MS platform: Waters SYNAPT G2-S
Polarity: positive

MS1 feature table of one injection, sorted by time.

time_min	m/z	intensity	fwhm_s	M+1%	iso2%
1.79	194.117	2.8e2	20	-	-
1.79	142.065	2.6e2	5	-	-
1.79	226.899	1.9e2	6	-	-
1.79	144.036	1.7e2	9	-	-
1.79	130.065	1.6e2	8	-	-
1.80	205.097	3.8e2	12	-	-
1.80	159.092	3.2e2	11	-	-
1.80	413.267	2.9e2	26	-	-
1.80	301.077	2.9e2	7	-	-
1.80	217.103	2.1e2	13	-	-
1.80	171.063	1.7e2	12	-	-
1.80	179.990	1.5e2	13	-	-
1.80	141.935	1.3e2	19	-	-
1.80	136.040	1.2e2	7	-	-
1.80	121.102	6.4e1	8	-	-
1.82	144.081	1.2e3	11	14	-
1.82	118.066	9.2e2	14	-	-
1.82	149.024	4.2e2	38	-	-
1.82	100.957	2.1e2	14	-	-
1.82	132.081	2.0e2	16	-	-
1.82	121.008	1.1e2	13	-	-
1.82	101.987	1.1e2	7	-	-
1.82	124.078	9.6e1	11	-	-
1.84	166.086	1.9e3	6	8	-
1.84	103.055	1.0e3	5	-	-
1.84	170.060	5.9e2	11	-	-
1.84	149.060	4.0e2	5	-	-
1.84	143.073	3.7e2	8	-	-
1.84	131.048	3.3e2	7	-	-
1.84	175.007	2.1e2	5	-	-
1.84	160.076	2.0e2	6	-	-
1.84	139.963	1.8e2	8	-	-
1.84	187.128	1.4e2	9	-	-
1.84	222.960	1.2e2	14	-	-
1.84	123.055	1.0e2	18	-	-
1.85	227.079	2.1e2	9	-	-
1.85	218.925	1.7e2	15	-	-
1.85	181.072	1.5e2	7	-	-
1.87	153.067	3.0e2	21	-	-
1.87	115.055	1.6e2	10	-	-
1.87	141.982	1.5e2	10	-	-
1.87	209.981	1.4e2	7	-	-
1.89	149.013	3.6e2	6	-	-
1.89	209.933	2.5e2	10	-	-
1.89	193.931	1.7e2	9	-	-
1.89	158.961	1.7e2	16	-	-
1.89	179.918	1.4e2	7	-	-
1.89	216.939	1.2e2	8	-	-
1.89	110.008	1.1e2	16	-	-
1.89	167.035	1.0e2	11	-	-
1.89	233.903	7.4e1	10	-	-
1.92	195.912	9.3e2	55	-	-
1.92	171.149	5.3e2	13	-	-
1.92	274.094	3.4e2	9	-	-
1.92	152.980	2.9e2	11	-	-
1.92	114.972	2.9e2	16	-	-
1.92	190.934	2.2e2	9	-	-
1.92	184.027	2.0e2	5	-	-
1.92	203.052	1.4e2	18	-	-
1.92	212.923	9.8e1	10	-	-
1.92	194.930	8.3e1	9	-	-
1.93	199.181	2.7e2	21	-	-
1.93	148.039	1.5e2	17	-	-
1.93	141.002	1.0e2	6	-	-
1.93	211.107	8.2e1	11	-	-
1.93	221.116	7.8e1	8	-	-
1.95	131.003	6.6e2	58	-	-
1.95	190.046	1.4e2	7	-	-
1.95	136.076	1.2e2	21	-	-
1.97	192.948	2.4e2	25	-	-
1.97	237.933	2.0e2	16	-	-
1.97	250.954	1.9e2	9	-	-
1.97	315.053	1.8e2	31	-	-
1.99	113.964	8.2e2	13	-	-
1.99	153.071	2.8e2	7	-	-
1.99	116.029	2.5e2	8	-	-
1.99	196.912	9.5e1	15	-	-
2.00	209.928	2.6e2	26	-	-
2.00	112.957	1.1e2	12	-	-
2.02	189.043	1.4e3	10	-	-
2.02	143.038	5.8e2	6	-	-
2.02	175.053	2.4e2	7	-	-
2.02	174.992	1.3e2	34	-	-
2.02	348.061	1.0e2	10	-	-
2.02	230.957	9.7e1	7	-	-
2.04	245.078	3.0e2	14	-	-
2.04	183.113	1.7e2	24	-	-
2.04	127.980	1.0e2	7	-	-
2.05	115.966	2.5e2	12	-	-
2.05	198.984	1.5e2	11	-	-
2.05	102.997	1.5e2	6	-	-
2.05	177.009	1.2e2	14	-	-
2.05	201.887	1.2e2	13	-	-
2.05	126.091	7.1e1	8	-	-
2.07	217.104	2.6e2	7	-	-
2.07	274.091	2.3e2	12	-	-
2.07	211.108	1.4e2	9	-	-
2.07	268.914	1.2e2	7	-	-
2.09	195.088	2.9e2	31	-	-
2.09	223.906	2.1e2	27	-	-
